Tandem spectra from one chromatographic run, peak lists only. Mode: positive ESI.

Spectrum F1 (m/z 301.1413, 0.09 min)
strong (>30%): 301.1407 278.8214 276.8990 267.8976 253.8807 224.8987
medium (5-30%): 295.8889 284.0287 282.0522 254.8852 253.0748 251.8857 248.8790 245.0788 238.9147 235.8707 226.8941 219.9487 219.8755 215.9017 209.8908 208.8830 206.8884 197.8908 159.9692 155.9748 149.9409 131.9741 98.1073 71.0863
weak (<5%): 250.9343 241.8833 222.9010 196.9317 141.9590 57.0707

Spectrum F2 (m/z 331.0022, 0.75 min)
strong (>30%): 98.9846
medium (5-30%): 326.9113 308.9001 256.1348 129.1023 116.9950 84.0813
weak (<5%): 308.8691 306.9059 303.8889 276.8736 258.8639 176.9897 174.9923 147.1128 100.9889 85.1018 72.0815 71.0863 70.0659 57.0706

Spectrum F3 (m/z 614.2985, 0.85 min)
strong (>30%): 582.2735 263.1464
medium (5-30%): 583.2771 540.2515 407.1886 390.1620 264.1492 246.1199 221.1245 217.0948 186.0875 176.0919 90.9772
weak (<5%): 565.2476 564.2629 541.2567 408.1921 365.1665 363.1607 330.1287 320.1340 302.1237 288.1294 287.1467 275.8919 272.9453 247.1243 226.9516 218.1019 204.0980 203.1140 168.0767 158.9642 158.0813 86.0606 60.0565

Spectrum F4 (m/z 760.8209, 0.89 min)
strong (>30%): 304.8261 302.8285 283.0703 96.9224 80.9485
medium (5-30%): 480.7015 478.7009 420.7435 376.7630 362.7849 360.7854 318.8032 306.8244 299.0443 284.0729 274.7921 272.7953 264.8525 261.0887 258.8173 256.8197 254.8241 244.8711 222.8669 216.9224 208.8907 206.8936 196.8651 112.8962 98.9195 82.9456
weak (<5%): 434.7226 372.7357 270.7996 266.8493 198.8620

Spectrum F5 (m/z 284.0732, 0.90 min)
strong (>30%): 164.9303
medium (5-30%): 284.0732 186.9123
weak (<5%): 266.8783 246.8676 244.8707 204.9227

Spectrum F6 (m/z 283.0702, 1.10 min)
strong (>30%): 283.0701 164.9305
weak (<5%): 268.9785 268.8906 267.8832 266.8777 253.9514 246.8680 244.8704 242.9447 241.9443 240.9427 204.9229 200.2005 186.9124 150.0778 149.1330 135.1168 123.1175 121.1018 111.0812 109.1016 107.0862 98.1064 97.1016 97.0654 95.0861 93.0707 85.1018 85.0657 83.0863 81.0705 80.9486 71.0862 69.0706 57.0707

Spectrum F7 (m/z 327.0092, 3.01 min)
strong (>30%): 98.9847
medium (5-30%): 249.0912 174.9925 116.9950
weak (<5%): 288.9806 280.8186 267.1015 250.0943 223.1124 221.0964 140.0107 133.0864 131.0105 123.1170 119.0857 107.0860 105.0341 99.0922 98.1055 95.0860 91.0548 89.0603 88.0762 86.0606 81.0705 72.0815 60.0815 58.0660 57.0707

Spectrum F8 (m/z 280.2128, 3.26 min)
strong (>30%): 149.0236
medium (5-30%): 150.0269 57.0708
weak (<5%): 218.9790 190.0500 181.0506 167.0343 133.1012 123.1171 121.1016 119.0858 109.1016 107.0861 101.0600 95.0861 87.0450 81.0706 71.0864 58.0660

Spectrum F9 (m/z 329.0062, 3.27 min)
strong (>30%): 98.9848
medium (5-30%): 174.9926 72.0816
weak (<5%): 298.2382 284.2592 268.2268 267.1595 187.1121 176.9893 164.0562 147.0653 140.0110 135.1173 135.0808 131.0107 129.0549 123.1171 121.1018 119.0859 116.9953 109.1017 106.0869 101.0603 99.0447 95.0862 93.0704 90.0921 88.0764 86.0608 85.1019 83.0863 81.0705 74.0607 71.0863 58.0661 57.0708

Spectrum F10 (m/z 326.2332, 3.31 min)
strong (>30%): 326.2329 98.9847 72.0816
medium (5-30%): 195.1382 174.9926
weak (<5%): 281.1757 273.1849 255.1741 175.1120 161.0960 154.1228 151.1485 149.1328 147.1174 145.1016 140.0110 139.0755 137.0961 135.1167 133.1014 131.0858 121.1017 119.0859 116.9950 109.1016 107.0860 105.0701 95.0860 93.0704 90.0920 89.0603 83.0862 81.0705 73.0849 58.0660 57.0707

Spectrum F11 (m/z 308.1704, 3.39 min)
strong (>30%): 189.0694
medium (5-30%): 289.1002 219.1743 190.0725 143.0639 129.0734 126.0374 91.0547
weak (<5%): 290.1045 261.1056 220.1771 191.0648 174.0590 171.1191 161.0957 160.0427 137.0964 133.1022 128.0531 123.1170 123.0804 121.1010 119.0857 111.0808 109.1018 107.0496 105.0703 97.0656 95.0859 93.0704 90.0919 84.0450 83.0860 81.0705 69.0454 59.0499

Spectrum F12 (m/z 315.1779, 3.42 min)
strong (>30%): 315.1779 229.1292
medium (5-30%): 230.1352 228.1258 72.0815
weak (<5%): 304.1691 298.2735 296.2583 269.1960 266.2477 257.1550 255.1959 255.1568 231.1386 198.1113 197.1077 197.0811 185.1031 184.0998 169.0862 135.1172 129.0550 128.1436 123.1168 109.1016 102.0919 97.0655 95.0862 90.0919 85.1019 81.0705 71.0864 58.0660 57.0708

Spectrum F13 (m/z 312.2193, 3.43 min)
strong (>30%): 228.1258
medium (5-30%): 281.2013 255.1492 229.1336 225.1387 197.1074 184.0996
weak (<5%): 312.2206 297.1951 294.2798 282.2043 268.1932 256.1528 227.1179 226.1419 135.1166 121.1013 109.1016 107.0859 95.0861 81.0706 72.0815 71.0863 57.0708

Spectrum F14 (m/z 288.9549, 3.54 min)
strong (>30%): 224.9658 162.9734 160.9765 125.0000 98.9846 64.9974 63.0004
medium (5-30%): 288.9552 226.9628 225.9693 161.9801 126.0034
weak (<5%): 223.9720 222.9687 203.9999 188.9892 186.9923 166.0265 164.9780 163.9769 143.0105 140.0107 127.0042 116.9950 106.0234 104.0265 100.9888 66.0007 64.0037

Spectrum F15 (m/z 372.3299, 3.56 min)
strong (>30%): 312.2895 310.2740
medium (5-30%): 311.2773 294.2792
weak (<5%): 129.0547 85.0891 76.0763 58.0659

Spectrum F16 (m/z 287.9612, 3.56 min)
strong (>30%): 224.9658 162.9734 160.9765 125.0000 98.9846 64.9974 63.0004
medium (5-30%): 222.9688
weak (<5%): 226.9625 225.9691 223.9712 188.9893 186.9922 161.9801 143.0106 127.0041 126.0035 116.9948 64.0037

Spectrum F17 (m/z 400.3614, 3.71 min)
strong (>30%): 340.3206 338.3052
medium (5-30%): 339.3084 322.3103
weak (<5%): 294.2788 85.0890 76.0763 58.0659

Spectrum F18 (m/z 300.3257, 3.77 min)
strong (>30%): 300.3259
weak (<5%): 282.2799 268.2633 254.2490 253.8813 240.2325 121.1013 116.0533 111.1169 109.1014 97.1015 95.0861 85.1016 83.0861 81.0706 71.0864 69.0705 60.0816 58.0659 57.0708

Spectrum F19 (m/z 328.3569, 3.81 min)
strong (>30%): 328.3571 98.9846
weak (<5%): 268.2633 176.9888 174.9923 156.1018 140.0109 116.9950 109.1014 98.1073 96.9956 95.0860 89.0602 83.0861 81.0705 71.0862 69.0706 67.0550 57.0705

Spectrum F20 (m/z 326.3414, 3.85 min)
strong (>30%): 326.3419 98.9847
weak (<5%): 294.2791 285.1255 237.1458 174.9924 140.0108 129.0550 123.1172 121.1015 119.0859 116.9951 111.0442 109.1014 107.0860 101.0601 99.0923 97.1018 95.0862 93.0704 90.0555 89.0603 83.0862 81.0706 69.0708 68.9107 67.0551 60.0816 57.0707

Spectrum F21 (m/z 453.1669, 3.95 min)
strong (>30%): 453.1678
weak (<5%): 411.1259 393.1202 355.6770 313.0404 121.0653 98.1074 95.0858 89.0601 87.0842 57.0708

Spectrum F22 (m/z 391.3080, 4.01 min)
strong (>30%): 294.2793 149.0234
medium (5-30%): 330.2557 295.2824 71.0863
weak (<5%): 355.3314 346.2357 331.2589 300.2303 167.0340 150.0267 105.0702 57.0707

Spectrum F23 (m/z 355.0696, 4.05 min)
strong (>30%): 285.0095 114.0735 91.0578
medium (5-30%): 355.0696 318.2735 316.2763 308.9000 303.0200 294.2790 286.0100 280.2998 268.9782 105.0734 73.0474
weak (<5%): 326.9102 310.2738 309.9006 304.0205 295.2831 281.3033 276.8741 269.9785 266.9979 185.0266 116.0528 109.1014 109.0684 99.0920 97.1016 95.0859 93.0371 92.0566 84.0813 83.0861 81.0704 69.0705

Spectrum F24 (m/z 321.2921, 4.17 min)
strong (>30%): 282.3156
medium (5-30%): 321.2923 284.3222 283.3189
weak (<5%): 149.1327 98.9846

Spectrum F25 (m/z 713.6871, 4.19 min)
strong (>30%): 296.2950
medium (5-30%): 357.3477 297.2982
weak (<5%): 358.3507 98.1064

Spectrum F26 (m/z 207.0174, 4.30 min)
strong (>30%): 156.9907 133.9747 115.9643
medium (5-30%): 207.0173 184.0016 165.9910 150.0267 149.0234 147.9902 129.9799 95.0860
weak (<5%): 198.0174 189.1640 185.0055 171.0063 165.1133 157.9903 151.9855 149.0598 147.0651 142.9748 140.9958 139.9876 138.9802 137.1325 134.9711 131.9744 125.9723 123.1170 116.9673 116.0530 113.9640 109.1015 81.0705 67.0550 57.0707

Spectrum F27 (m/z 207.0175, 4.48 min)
strong (>30%): 156.9906 133.9747 115.9643
medium (5-30%): 207.0174 184.0016 165.9909 150.0267 147.9903 129.9799
weak (<5%): 198.0173 189.1639 185.0053 171.0062 165.1136 157.9901 151.9854 149.0596 149.0233 148.0868 142.9748 140.9958 139.9879 138.9800 134.9726 131.9744 125.9725 123.1171 116.9618 116.0530 109.1014 95.0860 81.0704 67.0549

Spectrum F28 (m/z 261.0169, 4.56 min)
strong (>30%): 238.0011 219.9904 214.9850 196.9746
medium (5-30%): 261.0173 239.0039 220.9936 215.9877 91.0549
weak (<5%): 252.0161 243.2111 229.0001 210.9900 205.1226 197.9778 194.0108 184.0998 178.9630 149.0235 130.0220 129.0185 57.0713

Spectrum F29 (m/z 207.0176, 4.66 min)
strong (>30%): 133.9748 115.9644
medium (5-30%): 184.0017 165.9910 156.9907 150.0268 131.9745 129.9799 113.9641
weak (<5%): 207.0176 185.0056 157.9895 155.9928 154.9903 149.0234 147.9903 142.9750 138.9802 134.9710 132.9761 125.9725 116.9618 114.9659

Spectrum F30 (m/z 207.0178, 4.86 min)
strong (>30%): 133.9748 115.9644
medium (5-30%): 184.0018 165.9911 156.9908
weak (<5%): 207.0175 185.0052 154.9903 150.0268 147.9901 142.9751 138.9802 134.9711 132.9765 131.9745 129.9800 116.9618 114.9656 113.9641

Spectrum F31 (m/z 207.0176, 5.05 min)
strong (>30%): 133.9748 115.9644
medium (5-30%): 184.0017 165.9911 156.9907 129.9799
weak (<5%): 207.0176 185.0051 157.9894 151.9855 150.0268 149.0235 147.9903 142.9750 138.9802 134.9709 125.9725 116.9608

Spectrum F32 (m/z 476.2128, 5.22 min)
strong (>30%): 412.1698 356.1073 321.2215 265.1592
medium (5-30%): 435.1865 426.1480 413.1758 411.1226 397.1456 394.1606 379.1303 370.0845 357.1098 342.0913 338.0962 322.2252 314.0241 300.0454 286.0293 266.1622 89.0603
weak (<5%): 427.1547 412.1225 398.1528 395.1638 376.1491 374.1174 363.1711 354.1038 337.0884 308.1191 307.1093 301.0493 133.0867 98.1088 57.0708

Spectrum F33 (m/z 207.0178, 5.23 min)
strong (>30%): 133.9748 115.9644
medium (5-30%): 184.0018 165.9911 156.9908 129.9800
weak (<5%): 207.0176 185.0054 157.9904 151.9856 150.0269 149.0234 147.9904 142.9751 138.9801 134.9712 131.9746 125.9726 116.9618 113.9641

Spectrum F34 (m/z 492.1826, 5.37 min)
strong (>30%): 451.1566 446.1512 428.1403 424.8030 423.1346 379.8053 357.8234 334.8076 316.7967
medium (5-30%): 492.1817 452.1602 447.8189 447.1542 422.8054 413.8107 406.7932 402.8214 371.1989 361.7942 352.8182 348.8204 348.1830 335.8105 323.8145 288.1384 283.8203 278.8719 261.1148 247.0991 246.0915 233.0837 232.0763 219.0675 218.0605 205.0529 88.0222

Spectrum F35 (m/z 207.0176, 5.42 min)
strong (>30%): 133.9748 115.9644
medium (5-30%): 184.0018 165.9912 156.9908 129.9800
weak (<5%): 207.0177 185.0057 157.9895 151.9856 150.0270 149.0235 147.9904 142.9751 138.9801 134.9713 131.9746 125.9727 116.9619

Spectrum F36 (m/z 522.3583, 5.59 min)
strong (>30%): 177.1276 177.0914
medium (5-30%): 285.1488 241.1223 178.1308 178.0948 165.0912 147.0802 121.0651
weak (<5%): 368.8844 299.0622 297.1862 286.1521 276.8556 242.1262 184.0732 163.0756 151.0751 135.0805 133.0649 105.0699 104.1074 95.0861 89.0604 80.9485 71.0863 57.0707

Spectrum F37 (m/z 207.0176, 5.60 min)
strong (>30%): 133.9748 115.9644
medium (5-30%): 184.0018 165.9911 156.9908 129.9800
weak (<5%): 207.0177 185.0056 173.1329 165.1139 157.9896 151.9856 150.0268 149.0234 147.9904 142.9750 138.9801 134.9712 125.9725 116.9619

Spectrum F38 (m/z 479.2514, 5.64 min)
strong (>30%): 405.2148 313.2737 166.9850
medium (5-30%): 447.2430 446.2416 406.2162 404.2182 387.2032 349.1883 331.1775 314.2774 314.1748 247.0475 241.0214 233.0316 231.0162 223.0114 219.0161 217.0373 209.0836 208.9956 205.0007 203.0215 201.0423 195.0685 193.0009 191.0213 190.9845 190.0009 189.0057 187.0266 181.0525 177.0059 174.9902 173.0106 164.9846

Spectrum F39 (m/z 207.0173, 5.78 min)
strong (>30%): 133.9747 115.9643
medium (5-30%): 184.0016 156.9906
weak (<5%): 207.0175 165.9909 150.0268 147.9902 142.9750 138.9801 134.9710 129.9799 125.9723 116.9681 116.9616

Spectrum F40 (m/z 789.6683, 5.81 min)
strong (>30%): 406.3293 360.3235 184.0735
medium (5-30%): 407.3322 361.3264 185.0769 89.0601
weak (<5%): 605.5517 406.3853 242.9776 186.0779 135.1162 133.0864 125.0001 123.1174 121.1012 109.1013 105.0700 98.1105 98.1037 97.1013 95.0858 86.0968 83.0861 81.0705 73.0292

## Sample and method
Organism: Mus musculus
Instrument: Q Exactive Plus
Treatment: acetamiprid
Strain: Neuro-2a
Material: cells
Project: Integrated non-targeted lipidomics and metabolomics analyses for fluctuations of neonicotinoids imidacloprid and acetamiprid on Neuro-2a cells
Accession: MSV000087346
